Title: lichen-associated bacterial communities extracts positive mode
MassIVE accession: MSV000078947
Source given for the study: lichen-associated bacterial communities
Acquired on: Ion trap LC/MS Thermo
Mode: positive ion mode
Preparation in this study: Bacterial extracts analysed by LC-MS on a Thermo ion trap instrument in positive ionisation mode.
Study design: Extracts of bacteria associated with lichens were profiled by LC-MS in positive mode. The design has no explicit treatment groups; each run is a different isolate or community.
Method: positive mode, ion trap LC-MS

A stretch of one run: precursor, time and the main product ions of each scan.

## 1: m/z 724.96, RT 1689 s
mass/charge  Relative intensity
707.40  100.00
664.59  31.20
476.28  29.00
594.46  27.95
381.39  27.76
705.71  26.51
606.17  25.46
351.17  25.10
597.25  25.10
432.63  23.50
706.32  20.63
649.90  17.87
693.08  16.74
681.42  15.15

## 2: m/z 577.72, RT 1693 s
mass/charge  Relative intensity
577.57  100.00
576.20  58.25
559.06  47.56
379.98  29.71
516.06  22.73
487.24  21.24
560.24  20.15
514.39  19.57
445.34  19.04
417.36  16.60
447.30  15.41
459.27  15.15
518.76  14.26
491.82  12.49

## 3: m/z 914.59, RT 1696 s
mass/charge  Relative intensity
897.00  100.00
344.61  79.20
894.48  66.41
807.43  54.83
778.65  54.05
799.17  52.88
713.09  51.07
580.79  50.68
884.12  47.66
841.13  42.87
670.03  42.70
775.93  41.09
744.91  39.79
865.29  35.89

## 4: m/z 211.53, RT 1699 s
mass/charge  Relative intensity
183.04  100.00
192.86  79.35
85.97  76.51
70.01  67.43
194.03  22.75
155.12  17.86
211.28  17.02
126.93  10.78
170.12  10.38
195.32  9.95
175.08  9.09
137.11  8.20
167.83  7.07
68.22  6.46

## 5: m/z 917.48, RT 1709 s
mass/charge  Relative intensity
900.03  100.00
779.00  93.38
763.06  77.31
855.05  73.80
899.30  63.89
880.41  62.13
799.03  61.62
917.70  61.62
828.26  60.83
565.83  57.69
690.19  53.56
863.84  53.24
873.02  52.31
850.01  50.37

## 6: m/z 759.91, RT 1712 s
mass/charge  Relative intensity
741.42  100.00
715.13  87.17
599.15  50.10
528.88  47.63
510.94  46.18
699.06  45.13
471.25  41.94
729.93  41.68
285.64  34.97
227.48  33.78
506.56  31.89
630.11  31.55
479.08  31.12
732.53  27.34

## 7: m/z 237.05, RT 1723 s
mass/charge  Relative intensity
208.98  100.00
218.95  32.20
190.95  10.14
175.00  2.68

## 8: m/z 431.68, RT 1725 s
mass/charge  Relative intensity
360.58  100.00
358.60  93.85
413.39  85.25
373.15  79.79
431.58  62.84
372.51  45.80
359.67  34.18
246.86  33.45
406.94  32.52
344.62  31.42
363.85  31.01
386.20  27.00
415.20  26.76
148.63  22.61

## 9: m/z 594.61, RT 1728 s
mass/charge  Relative intensity
594.25  100.00
549.28  99.61
550.05  71.97
567.98  65.19
558.92  51.42
580.25  47.73
372.08  44.36
481.90  41.19
545.64  40.28
537.81  40.16
558.25  37.43
396.08  34.96
515.42  32.28
565.31  28.44

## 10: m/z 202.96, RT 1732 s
mass/charge  Relative intensity
184.82  100.00
146.94  18.68
175.21  18.01
128.88  12.73
119.22  11.29
174.06  10.20
129.82  9.74
142.80  8.93
157.50  8.84
199.92  8.05
183.59  6.07
185.97  5.99
133.04  5.80
110.90  5.80

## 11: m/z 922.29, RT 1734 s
mass/charge  Relative intensity
903.56  100.00
890.77  61.82
780.63  60.06
785.36  59.42
840.05  52.34
864.10  46.92
819.27  44.60
879.75  44.34
861.96  43.97
866.96  39.33
789.50  37.35
499.98  37.23
681.57  36.77
483.96  31.03

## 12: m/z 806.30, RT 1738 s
mass/charge  Relative intensity
429.08  100.00
763.52  97.46
589.02  85.30
661.86  75.05
658.11  72.95
787.16  57.96
761.27  54.44
765.36  44.29
650.51  43.02
788.67  41.43
435.93  32.57
747.54  30.22
685.86  28.12
607.65  25.98

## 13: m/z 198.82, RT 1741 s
mass/charge  Relative intensity
180.81  100.00
168.00  53.27
170.93  34.08
165.54  30.42
187.86  27.05
112.82  24.58
157.20  20.06
176.63  16.31
174.61  15.54
123.83  14.98
119.26  12.92
74.20  10.46
96.16  10.18
186.22  10.15

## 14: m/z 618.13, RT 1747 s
mass/charge  Relative intensity
598.93  100.00
559.14  89.88
577.06  79.65
600.37  71.52
555.82  68.38
363.92  54.41
390.22  49.13
549.45  45.49
609.48  41.85
589.79  38.35
251.16  35.69
547.44  34.04
486.10  31.92
360.17  30.07

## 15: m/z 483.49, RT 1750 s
mass/charge  Relative intensity
466.33  100.00
483.43  76.76
317.67  46.46
453.27  45.24
434.02  44.46
424.84  37.48
452.03  35.55
311.11  33.13
175.05  30.32
270.90  25.37
345.92  25.20
293.00  25.15
465.12  24.77
438.35  23.52

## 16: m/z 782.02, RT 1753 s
mass/charge  Relative intensity
764.44  100.00
782.13  84.47
762.82  78.79
677.81  70.52
559.18  69.19
346.05  68.29
273.38  61.79
737.06  56.54
573.63  43.12
721.31  41.78
707.36  40.56
646.23  39.69
522.58  39.54
763.54  36.90

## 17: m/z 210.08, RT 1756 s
mass/charge  Relative intensity
191.06  100.00
183.07  70.31
173.11  46.51
191.95  36.57
180.66  31.54
166.88  31.52
149.19  22.71
99.94  22.47
206.88  21.70
162.99  20.18
154.94  18.92
164.29  17.43
94.77  15.76
186.02  15.32

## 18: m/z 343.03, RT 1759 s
mass/charge  Relative intensity
343.26  100.00
300.19  66.36
325.03  63.82
324.20  60.53
321.30  46.34
314.40  44.77
302.12  35.84
259.43  35.39
315.34  32.70
338.78  30.47
226.71  29.84
286.69  27.25
340.04  26.33
299.23  26.29

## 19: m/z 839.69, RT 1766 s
mass/charge  Relative intensity
690.67  100.00
839.52  80.91
820.77  66.65
391.98  66.60
770.99  57.52
780.57  55.76
641.41  52.54
821.92  43.70
804.02  38.62
748.17  37.13
771.81  33.08
790.98  27.78
606.47  27.64
480.99  27.32

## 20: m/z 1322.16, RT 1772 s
mass/charge  Relative intensity
1077.96  100.00
1090.16  89.50
978.11  74.95
1189.96  63.57
1191.04  61.91
878.09  48.36
989.96  40.45
1091.06  30.69
846.04  30.62
1204.16  30.40
723.88  27.51
1245.49  18.41
1171.41  18.24
1079.33  14.36

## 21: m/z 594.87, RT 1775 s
mass/charge  Relative intensity
594.49  100.00
576.17  21.77
476.57  14.37
482.58  10.78
345.19  10.19
356.35  8.39
565.78  7.42
368.16  6.53
304.19  5.44
410.28  4.63
210.98  4.05
519.10  4.03
364.23  4.01
562.06  3.93

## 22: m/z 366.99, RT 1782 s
mass/charge  Relative intensity
348.55  100.00
367.12  60.69
265.12  48.78
349.28  41.41
309.22  40.11
338.75  37.50
320.49  36.11
333.38  26.56
214.22  24.29
322.02  24.02
280.83  20.57
142.90  18.76
175.11  17.33
310.39  16.91

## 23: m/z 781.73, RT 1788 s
mass/charge  Relative intensity
761.34  100.00
763.04  88.77
723.25  65.87
630.95  52.20
552.41  47.39
735.86  46.22
668.16  45.87
753.16  45.85
657.17  43.60
781.46  39.23
766.54  36.65
752.07  35.62
720.48  34.67
591.36  33.74

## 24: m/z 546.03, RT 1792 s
mass/charge  Relative intensity
528.29  100.00
546.21  35.01
457.78  30.76
373.26  29.83
527.51  29.49
487.81  24.26
402.20  23.54
477.01  21.45
378.98  20.72
471.79  20.50
489.37  19.02
518.44  15.43
474.20  15.17
374.77  14.86

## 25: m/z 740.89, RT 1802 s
mass/charge  Relative intensity
709.52  100.00
608.21  78.76
713.19  71.58
525.78  69.14
647.00  56.88
722.27  56.49
538.44  53.27
672.25  49.27
481.47  43.58
723.34  42.70
453.99  35.67
364.90  35.25
697.04  33.81
668.28  30.30

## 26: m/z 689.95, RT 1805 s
mass/charge  Relative intensity
671.12  100.00
672.23  96.29
467.31  74.76
583.10  67.87
496.31  50.98
646.32  49.44
645.28  46.90
377.85  44.78
450.25  38.75
269.16  33.62
283.23  30.93
634.76  27.86
334.28  27.03
566.10  26.34

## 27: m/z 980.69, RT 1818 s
mass/charge  Relative intensity
963.18  100.00
866.63  72.80
754.17  70.26
923.77  68.80
896.83  61.33
849.19  58.59
936.17  49.83
687.48  48.51
884.51  45.61
610.04  44.38
758.95  38.55
977.93  36.60
830.76  35.55
819.30  34.45

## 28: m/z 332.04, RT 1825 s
mass/charge  Relative intensity
313.23  100.00
332.30  87.24
304.15  86.59
314.11  75.95
136.06  60.00
288.16  55.09
275.04  42.46
284.95  34.35
225.38  32.37
302.97  31.68
240.66  30.41
262.12  27.89
268.73  27.87
208.24  27.07

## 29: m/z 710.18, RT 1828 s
mass/charge  Relative intensity
710.50  100.00
401.19  51.46
692.18  47.09
331.61  42.63
601.93  37.23
663.26  28.00
578.09  26.44
541.14  21.36
387.11  19.57
682.09  19.31
665.43  17.90
530.50  17.29
649.87  16.83
462.89  16.58

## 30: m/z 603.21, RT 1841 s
mass/charge  Relative intensity
603.41  100.00
584.83  56.20
422.07  31.35
511.03  27.91
486.93  21.01
404.04  19.34
546.74  18.31
445.12  15.69
577.21  14.16
505.32  13.11
548.33  12.27
225.94  11.86
314.99  11.15
456.29  10.21

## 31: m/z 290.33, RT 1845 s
mass/charge  Relative intensity
290.25  100.00
273.19  92.58
248.98  68.95
262.06  61.72
173.05  46.53
263.14  41.31
205.00  40.43
214.21  39.53
208.46  38.01
271.86  33.52
203.86  32.52
213.07  28.69
259.32  24.50
276.20  21.72

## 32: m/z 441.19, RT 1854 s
mass/charge  Relative intensity
422.01  100.00
247.11  90.09
395.18  73.14
441.30  71.92
400.95  70.21
333.25  55.03
367.19  38.48
411.65  34.30
171.03  31.62
250.39  30.81
268.29  29.13
334.33  28.10
229.89  28.08
306.48  27.83

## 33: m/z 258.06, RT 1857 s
mass/charge  Relative intensity
258.28  100.00
239.38  86.82
238.50  58.79
242.81  48.58
240.17  47.41
215.26  32.57
199.01  29.30
234.18  25.61
240.95  23.62
159.20  21.69
247.21  20.28
233.17  20.14
200.10  18.31
190.73  17.21

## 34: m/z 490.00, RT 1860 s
mass/charge  Relative intensity
418.55  100.00
444.14  54.11
461.21  39.38
393.00  37.63
419.72  36.23
270.05  34.48
358.11  33.26
331.37  28.13
430.05  27.07
428.77  26.34
472.18  26.02
271.54  25.65
222.15  25.06
370.20  24.45

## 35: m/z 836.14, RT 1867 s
mass/charge  Relative intensity
817.99  100.00
817.10  77.25
767.55  72.51
796.04  62.35
656.57  43.43
650.90  42.87
521.14  40.50
778.65  39.33
807.78  38.26
595.29  35.74
754.41  34.94
749.03  31.20
747.11  29.22
772.16  23.13

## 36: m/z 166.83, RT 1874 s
mass/charge  Relative intensity
148.99  100.00
143.52  93.12
166.49  59.47
125.75  57.52
109.05  29.00
136.95  22.49
150.09  20.76
95.44  20.57
140.94  20.39
73.96  16.65
160.27  16.55
138.48  16.42
106.91  15.43
161.45  14.42

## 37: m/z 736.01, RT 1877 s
mass/charge  Relative intensity
708.16  100.00
717.60  69.36
544.92  59.93
664.08  59.03
658.92  55.88
694.04  54.49
552.14  52.70
650.77  41.49
594.53  41.42
479.36  41.17
677.22  38.95
469.47  38.10
381.01  36.01
668.17  35.09

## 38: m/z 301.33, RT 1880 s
mass/charge  Relative intensity
301.26  100.00
258.63  75.86
283.46  62.82
254.90  54.50
281.88  54.26
97.01  41.76
273.34  38.38
292.60  37.48
243.55  34.62
129.21  32.73
129.91  30.66
135.91  30.59
245.23  30.49
284.23  24.42

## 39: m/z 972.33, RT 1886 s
mass/charge  Relative intensity
950.73  100.00
539.65  78.61
914.87  70.61
967.07  63.77
623.37  44.14
865.00  41.46
954.24  40.04
825.51  39.79
932.03  37.79
926.24  32.52
563.30  32.50
841.49  24.11
566.27  18.07
904.42  15.45

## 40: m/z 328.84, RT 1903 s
mass/charge  Relative intensity
329.08  100.00
282.25  51.37
137.15  46.56
310.78  45.90
260.93  44.38
205.10  38.38
287.21  34.74
253.82  24.46
242.87  23.32
284.58  21.02
227.27  19.76
299.09  19.18
256.22  16.61
300.53  16.16

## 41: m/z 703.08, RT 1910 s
mass/charge  Relative intensity
685.08  100.00
684.18  98.97
587.99  75.49
635.15  73.29
512.67  61.87
702.74  54.64
670.41  35.16
490.14  26.20
508.26  24.83
597.76  24.27
569.68  23.47
643.18  21.30
562.13  20.64
683.53  19.06

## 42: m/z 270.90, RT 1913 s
mass/charge  Relative intensity
271.10  100.00
239.13  16.78
98.81  15.30
184.79  12.49
256.37  9.77
86.56  9.47
254.56  8.67
191.94  8.50
104.71  7.45
79.11  5.52
220.38  5.50
137.07  5.05
84.27  5.01
215.00  4.36

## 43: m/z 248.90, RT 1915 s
mass/charge  Relative intensity
172.80  100.00
249.20  33.30
137.23  23.82
114.65  21.78
230.66  15.55
170.80  12.31
226.25  10.17
187.77  9.88
207.13  8.17
142.89  7.19
232.05  6.82
152.15  6.67
205.23  6.24
189.14  5.84

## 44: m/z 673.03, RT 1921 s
mass/charge  Relative intensity
560.38  100.00
654.41  56.84
655.28  54.10
540.96  49.56
598.18  47.41
637.26  44.38
460.14  40.67
613.44  39.84
436.10  38.77
561.23  38.70
489.71  35.99
266.06  35.38
558.44  30.57
431.14  29.69

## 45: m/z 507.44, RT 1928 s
mass/charge  Relative intensity
488.88  100.00
507.19  91.85
476.52  41.72
216.69  33.91
456.37  28.96
449.20  28.71
463.06  28.00
472.50  24.90
352.94  23.44
448.56  23.28
478.18  21.52
500.17  21.35
461.92  19.32
250.90  19.21

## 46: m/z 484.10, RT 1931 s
mass/charge  Relative intensity
484.41  100.00
466.23  74.29
465.13  56.27
371.04  53.96
395.04  49.15
414.24  47.86
398.69  47.17
426.13  36.86
409.18  36.72
389.16  33.83
425.33  32.34
423.15  29.43
433.27  28.11
452.18  28.03

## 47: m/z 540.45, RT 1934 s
mass/charge  Relative intensity
461.14  100.00
522.22  56.54
523.16  55.82
368.15  52.27
535.49  48.63
511.44  41.83
428.79  41.45
500.20  40.65
475.60  40.50
381.47  39.31
403.14  38.71
497.42  35.93
366.98  33.85
417.21  33.77

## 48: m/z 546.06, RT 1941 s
mass/charge  Relative intensity
510.78  100.00
528.35  94.06
546.44  85.97
527.52  67.49
513.37  64.73
544.46  61.01
407.71  56.35
441.00  55.69
418.08  50.99
503.35  50.50
470.03  44.64
509.19  43.11
519.15  41.56
477.81  39.52

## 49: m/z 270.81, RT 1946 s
mass/charge  Relative intensity
271.20  100.00
184.95  11.21
253.09  10.61
241.96  7.28
98.70  6.12
203.94  5.32
106.88  5.21
245.87  4.29
243.06  3.70
123.04  3.55
244.32  3.45
226.43  2.48
211.98  2.27
264.81  2.14

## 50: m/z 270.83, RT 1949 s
mass/charge  Relative intensity
271.20  100.00
252.81  26.00
184.90  18.25
116.74  10.05
239.96  8.53
226.15  5.95
85.28  5.22
227.12  4.77
203.75  4.36
270.58  4.34
243.22  4.16
172.97  3.30
98.86  3.29
214.91  3.18

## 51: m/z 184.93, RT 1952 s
mass/charge  Relative intensity
98.87  100.00
68.86  63.67
81.03  34.50
70.90  24.19
139.62  10.07
87.08  9.63
116.84  5.97
78.83  4.17
86.02  2.46
182.90  2.45
138.69  2.41
67.49  2.12

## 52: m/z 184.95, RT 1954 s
mass/charge  Relative intensity
98.93  100.00
68.86  34.57
80.98  33.03
70.95  14.99
86.95  14.95
98.22  7.15
166.85  6.67
95.19  3.85
79.00  3.76
116.29  3.76
109.50  2.62
138.35  2.59
56.83  2.13
65.19  2.04

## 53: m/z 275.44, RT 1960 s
mass/charge  Relative intensity
275.24  100.00
243.17  13.50
257.86  0.84
217.96  0.73

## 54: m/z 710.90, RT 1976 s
mass/charge  Relative intensity
710.55  100.00
643.17  3.29
646.23  2.52
634.98  2.27
624.25  1.88
545.80  1.84
534.19  1.61
598.31  1.59
681.95  1.58
667.56  1.53
657.38  1.26
642.10  0.96
419.28  0.93
443.00  0.92

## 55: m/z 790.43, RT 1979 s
mass/charge  Relative intensity
771.44  100.00
790.44  71.09
640.13  62.98
551.67  56.94
559.75  53.04
376.02  51.27
773.48  44.76
633.16  43.79
715.94  43.32
654.18  39.79
502.22  37.45
656.35  33.11
578.97  32.84
566.33  32.48

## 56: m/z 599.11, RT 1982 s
mass/charge  Relative intensity
351.46  100.00
310.99  99.51
430.88  57.47
350.48  51.66
348.13  13.11
346.78  9.16
599.15  7.85
581.13  7.06
349.39  5.07
552.22  3.55
517.76  3.53
325.02  3.41
382.18  3.31
561.03  2.49

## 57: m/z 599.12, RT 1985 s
mass/charge  Relative intensity
310.98  100.00
430.91  64.16
351.48  62.74
350.74  42.19
349.94  10.83
349.27  10.81
341.19  8.91
599.38  5.33
471.62  5.07
310.09  5.05
352.56  4.94
387.28  4.19
218.45  4.18
343.83  3.63

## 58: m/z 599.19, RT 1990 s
mass/charge  Relative intensity
311.03  100.00
351.58  54.20
430.90  48.80
350.56  21.07
310.40  8.11
580.63  5.26
471.20  3.59
346.63  3.06
396.96  2.76
327.96  2.69
462.57  2.19
378.09  2.04

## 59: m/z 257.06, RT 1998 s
mass/charge  Relative intensity
98.86  100.00
170.86  58.40
81.06  20.45
141.01  6.80
139.77  6.29
78.93  5.58
257.14  5.47
184.96  4.01
82.84  3.03
253.12  2.91
114.78  2.86
169.09  2.83
102.89  2.73
215.70  2.38

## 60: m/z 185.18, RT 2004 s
mass/charge  Relative intensity
98.85  100.00
68.77  47.97
80.93  35.96
70.82  23.29
78.98  9.59
161.40  8.58
86.94  7.48
156.86  5.14
130.86  4.79
160.32  4.03
178.51  3.97
85.81  3.89
162.70  3.64
138.95  3.48

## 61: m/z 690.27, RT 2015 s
mass/charge  Relative intensity
405.40  100.00
690.30  88.97
617.56  88.72
534.79  88.27
672.50  75.77
639.75  69.87
657.00  56.19
503.17  47.05
505.35  46.25
671.20  45.13
436.91  44.58
341.30  44.17
615.01  36.12
654.13  33.01

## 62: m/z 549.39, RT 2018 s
mass/charge  Relative intensity
299.14  100.00
549.32  47.58
251.04  10.11
233.00  8.03
238.74  7.40
531.22  6.99
532.40  6.49
336.82  5.76
353.06  5.34
393.78  4.97
491.86  3.55
430.43  3.52
220.91  3.52
543.17  3.27

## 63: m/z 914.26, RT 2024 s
mass/charge  Relative intensity
913.89  100.00
878.17  18.24
886.56  15.56
782.37  15.36
896.54  14.45
895.22  14.07
571.05  13.93
870.19  13.88
749.14  13.70
776.84  13.21
379.59  12.52
872.86  12.12
708.37  11.57
660.21  10.11

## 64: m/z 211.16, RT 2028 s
mass/charge  Relative intensity
211.10  100.00
193.12  50.10
169.17  24.27
185.27  13.51
183.02  8.67
194.09  4.44
85.67  4.01
147.08  3.85
69.83  3.17
170.13  2.93
108.84  2.06
150.77  1.72
180.87  1.07

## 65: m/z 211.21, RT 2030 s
mass/charge  Relative intensity
211.18  100.00
193.14  36.99
169.19  23.39
183.12  5.83
185.16  5.40
170.56  2.75
194.15  2.11
192.35  1.62
70.00  1.58
93.82  1.34
196.07  1.16
126.80  1.01
85.97  0.99
119.00  0.95

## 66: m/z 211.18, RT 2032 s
mass/charge  Relative intensity
211.09  100.00
193.09  39.75
169.11  21.25
183.11  11.30
184.58  7.58
70.14  4.07
170.10  3.56
185.23  3.12
194.00  2.99
137.95  2.33
150.25  2.12
127.02  2.05
86.01  2.01
146.93  1.81

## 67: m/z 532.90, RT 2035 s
mass/charge  Relative intensity
514.07  100.00
487.08  85.09
400.32  79.04
451.91  63.97
515.06  59.38
504.10  54.01
472.29  46.92
362.83  43.25
447.02  41.92
404.52  41.58
447.99  37.17
343.04  36.42
500.22  36.29
256.97  33.26

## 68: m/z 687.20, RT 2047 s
mass/charge  Relative intensity
355.09  100.00
643.07  43.58
395.54  32.62
394.75  31.23
644.10  22.90
393.38  13.13
387.96  11.01
522.92  7.18
657.98  6.63
629.06  6.10
659.26  5.55
389.84  5.19
391.61  5.13
417.11  4.24

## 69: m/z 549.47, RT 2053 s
mass/charge  Relative intensity
299.15  100.00
549.35  34.29
531.38  10.77
238.98  8.81
257.39  8.62
236.95  8.43
366.88  7.61
342.92  6.87
282.28  6.55
518.84  6.19
420.03  5.65
172.64  5.38
499.87  4.86
313.28  4.66

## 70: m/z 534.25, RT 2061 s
mass/charge  Relative intensity
515.07  100.00
516.15  94.25
491.27  65.62
534.33  60.59
493.26  46.05
460.98  44.77
454.26  37.41
462.22  36.58
490.26  32.18
448.13  29.74
501.28  29.69
451.55  29.40
329.09  24.80
409.94  24.24

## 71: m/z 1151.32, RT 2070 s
mass/charge  Relative intensity
775.07  100.00
1151.69  39.92
714.58  17.35
884.55  17.26
370.78  12.29

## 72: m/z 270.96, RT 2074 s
mass/charge  Relative intensity
98.86  100.00
184.84  39.82
81.02  18.99
168.90  15.77
166.87  14.61
86.83  12.29
116.72  11.57
79.06  4.57
90.97  4.47
270.86  4.08
168.02  3.20
98.04  2.44
252.82  2.21
96.50  2.04

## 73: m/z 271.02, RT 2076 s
mass/charge  Relative intensity
98.86  100.00
184.97  57.08
168.90  28.86
184.35  19.91
86.72  18.60
116.75  11.15
81.07  8.18
78.85  7.14
82.97  6.82
128.93  4.32
182.03  4.15
201.71  3.31
124.91  3.31
97.32  2.39

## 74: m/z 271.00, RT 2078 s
mass/charge  Relative intensity
98.82  100.00
184.83  60.30
168.93  21.23
81.01  18.49
116.91  14.99
86.84  14.37
166.60  7.74
139.01  6.56
78.93  6.25
116.03  5.70
148.74  5.33
82.66  4.11
154.29  3.38
139.73  3.34

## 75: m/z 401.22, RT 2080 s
mass/charge  Relative intensity
293.01  100.00
315.09  37.72
332.68  18.55
130.87  17.42
294.17  10.58
137.21  10.45
383.19  4.12
318.16  3.49
315.81  3.11
148.75  2.67
131.88  2.60
251.71  2.45
327.25  2.26

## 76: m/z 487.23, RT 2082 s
mass/charge  Relative intensity
487.27  100.00
367.21  14.71
407.21  5.76
408.18  1.43
445.10  1.41
319.22  1.37
368.20  0.76

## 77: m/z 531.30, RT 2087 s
mass/charge  Relative intensity
531.27  100.00
411.22  15.33
451.18  5.85
443.10  1.49
412.27  0.89

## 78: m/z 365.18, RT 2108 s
mass/charge  Relative intensity
302.37  100.00
261.95  71.09
307.13  47.00
303.02  24.35
300.29  23.61
344.92  21.37
346.12  17.75
152.95  14.83
301.31  13.24
349.92  10.10
321.03  9.42
225.54  8.96
125.95  8.51
347.35  7.26

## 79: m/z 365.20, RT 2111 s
mass/charge  Relative intensity
302.54  100.00
261.99  71.48
307.17  63.18
301.35  34.11
347.35  21.64
290.68  15.82
125.74  15.48
365.42  14.29
340.67  12.13
287.29  9.53
321.07  9.33
283.26  8.15
300.36  7.98
154.12  7.58

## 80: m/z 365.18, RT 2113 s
mass/charge  Relative intensity
302.47  100.00
307.16  80.42
262.06  70.61
292.64  26.42
365.42  26.39
298.95  12.36
338.66  10.66
335.37  10.41
291.28  9.81
346.33  9.46
300.34  8.72
321.06  8.58
153.10  7.76
125.86  7.72

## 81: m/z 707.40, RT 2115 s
mass/charge  Relative intensity
707.44  100.00
365.22  33.69
364.60  4.64
678.29  3.37
679.36  2.31
618.20  2.22
689.40  2.18
518.91  2.11
665.59  1.54
662.17  1.45
587.46  1.44
602.88  1.37
621.34  1.22
661.27  1.18

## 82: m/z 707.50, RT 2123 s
mass/charge  Relative intensity
707.48  100.00
365.18  84.96
364.53  6.58
627.94  4.01
674.51  3.70
575.45  2.74
587.35  2.19
690.24  2.15
633.24  1.96

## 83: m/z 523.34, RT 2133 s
mass/charge  Relative intensity
523.37  100.00
312.57  35.33
196.98  27.49
504.12  15.41
224.73  15.34
496.36  11.53
292.50  11.42
474.71  11.19
390.45  9.72
416.24  9.67
477.31  9.52
274.58  9.47
476.28  9.44
241.01  9.26

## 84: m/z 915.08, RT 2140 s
mass/charge  Relative intensity
469.15  100.00
913.45  21.73
779.98  10.51
878.18  4.96
897.17  3.73
868.19  2.96
302.01  2.36
829.30  2.35
912.22  2.12
495.48  2.02

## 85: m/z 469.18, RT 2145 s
mass/charge  Relative intensity
383.11  100.00
315.01  27.56
361.01  11.35
193.74  7.41
253.14  6.21
422.62  5.96
244.05  3.03
409.97  2.68
469.57  2.59
376.80  2.53
355.67  2.37
440.39  2.15

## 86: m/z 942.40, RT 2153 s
mass/charge  Relative intensity
942.59  100.00
419.15  39.42
702.28  30.91
923.39  29.83
733.56  25.20
924.35  22.79
431.10  22.09
900.64  21.37
767.47  21.27
573.29  20.58
846.81  17.83
881.50  17.09
896.22  16.81
885.65  16.49

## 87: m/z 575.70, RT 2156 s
mass/charge  Relative intensity
575.38  100.00
306.10  7.75
325.07  7.71
556.57  7.63
557.93  6.96
501.17  5.68
512.68  5.37
350.88  4.84
265.01  4.61
461.60  4.51
456.18  4.39
389.45  4.29
452.60  4.17
462.78  3.60

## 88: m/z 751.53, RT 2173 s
mass/charge  Relative intensity
751.57  100.00
679.56  2.17
714.75  1.43
732.86  1.19
469.02  1.06
568.29  0.94
481.38  0.86
689.29  0.81
705.41  0.77
733.86  0.74
621.77  0.52

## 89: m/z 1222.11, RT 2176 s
mass/charge  Relative intensity
1221.83  100.00
1090.15  50.88
989.97  46.22
878.34  11.81
872.32  9.97
521.83  9.00
1107.55  8.25
1157.30  6.81
831.11  6.52
879.82  5.53
1153.63  5.30
1212.37  5.12
1203.46  4.98
970.11  4.98

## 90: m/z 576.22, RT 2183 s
mass/charge  Relative intensity
576.39  100.00
445.11  46.97
557.54  37.59
237.37  34.35
321.12  27.88
223.07  21.04
565.09  20.49
550.75  17.90
529.45  17.89
545.22  17.70
530.20  17.12
535.82  16.83
559.63  14.99
490.30  13.98

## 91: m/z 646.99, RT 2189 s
mass/charge  Relative intensity
628.19  100.00
543.31  55.64
279.92  44.57
504.11  40.85
589.48  40.70
513.37  33.62
622.54  30.77
600.31  30.67
601.35  28.62
202.19  26.27
619.15  21.67
444.28  21.31
586.20  20.82
450.12  20.77
